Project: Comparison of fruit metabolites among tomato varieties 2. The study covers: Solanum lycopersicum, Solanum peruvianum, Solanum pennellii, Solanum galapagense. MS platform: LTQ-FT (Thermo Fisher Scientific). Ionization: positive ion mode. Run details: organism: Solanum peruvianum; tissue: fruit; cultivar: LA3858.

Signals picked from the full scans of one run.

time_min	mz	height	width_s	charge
20.55	1050.513	3.7e4	15	-
20.55	594.389	3.7e4	11	-
20.59	578.395	3.7e4	8	-
20.59	517.772	2.2e4	13	-
20.62	666.376	6.0e4	15	-
20.65	1110.546	6.1e4	9	-
20.65	555.772	3.9e4	7	-
20.65	487.170	2.7e4	11	-
20.65	378.044	1.7e4	27	-
20.68	457.149	4.9e4	13	-
20.68	1495.762	4.1e4	13	-
20.68	488.761	3.7e4	9	-
20.71	609.301	2.2e4	17	-
20.74	563.281	6.7e4	24	-
20.74	462.178	2.5e4	5	-
20.77	669.407	3.3e4	18	-
20.77	249.207	3.2e4	30	-
20.77	553.776	2.4e4	11	-
20.80	1032.546	1.9e4	8	-
20.80	380.027	1.4e4	9	-
20.83	611.288	1.8e4	8	-
20.90	723.818	3.4e4	17	-
20.92	495.752	6.4e4	8	2
20.96	458.162	6.3e4	11	-
20.96	457.149	5.5e4	8	-
20.96	570.273	4.8e4	8	-
20.96	563.273	4.6e4	11	-
20.96	325.115	3.8e4	10	-
20.96	960.451	3.5e4	6	-
20.96	749.677	3.1e4	8	-
20.96	480.736	2.1e4	13	-
20.99	294.264	1.8e4	13	-
20.99	561.839	1.3e4	11	-
21.05	841.355	6.2e4	8	-
21.08	522.250	4.3e4	8	-
21.12	724.823	5.1e4	8	-
21.12	903.499	3.6e4	12	-
21.12	715.817	3.2e4	10	2
21.12	974.478	2.1e4	10	-
21.15	1077.539	4.4e4	6	-
21.15	810.436	1.3e4	15	-
21.15	609.301	1.2e4	53	-
21.18	266.233	3.3e4	44	-
21.22	652.408	6.3e4	8	-
21.22	605.280	3.6e4	14	-
21.22	811.921	2.7e4	55	-
21.22	198.185	1.4e4	15	-
21.25	235.179	3.9e4	58	-
21.28	590.396	1.5e4	7	-
21.31	377.042	5.5e4	43	-
21.34	1044.540	5.7e4	7	-
21.34	448.206	3.3e4	7	-
21.34	1115.042	2.1e4	21	-
21.34	380.028	1.5e4	19	-
21.34	578.407	1.4e4	7	-
21.34	224.186	1.2e4	19	-
21.34	810.937	9.4e3	29	-
21.40	520.233	5.3e4	13	1
21.40	379.039	5.2e4	67	-
21.40	990.472	4.7e4	10	-
21.43	505.127	5.2e4	12	1
21.47	469.354	2.1e4	24	-
21.47	294.264	1.8e4	37	-
21.47	1115.545	1.7e4	18	-
21.47	376.046	1.3e4	60	-
21.47	1195.517	1.1e4	12	-
21.47	1049.504	1.0e4	16	-
21.47	524.763	1.0e4	16	-
21.51	992.488	6.6e4	9	1
21.51	524.771	5.7e4	20	2
21.51	611.289	1.9e4	55	-
21.51	1448.633	1.9e4	14	-
21.51	380.028	1.7e4	35	-
21.51	224.186	1.6e4	25	-
21.51	818.916	1.4e4	18	-
21.51	198.185	1.4e4	22	-
21.51	252.217	7.5e3	15	-
21.54	1077.538	6.3e4	10	2
21.54	1123.577	5.7e4	8	-
21.54	540.613	4.7e4	52	-
21.54	1101.700	3.1e4	48	-
21.58	1064.567	5.4e4	10	-
21.58	608.417	3.0e4	8	-
21.58	1086.543	1.9e4	14	-
21.61	1106.541	3.7e4	20	1
21.61	249.206	3.7e4	58	-
21.61	916.492	3.3e4	20	1
21.61	414.195	2.0e4	25	-
21.61	541.282	1.7e4	41	-
21.61	810.382	1.5e4	44	-
21.61	592.374	1.2e4	21	-
21.61	380.037	1.0e4	20	-
21.61	1078.003	8.2e3	16	-
21.64	1118.729	1.7e4	62	-
21.64	239.212	1.6e4	38	-
21.64	540.602	1.2e4	44	-
21.67	609.270	5.3e4	50	1
21.67	377.042	4.9e4	32	-
21.67	540.948	3.9e4	55	-
21.67	1086.037	1.5e4	16	-
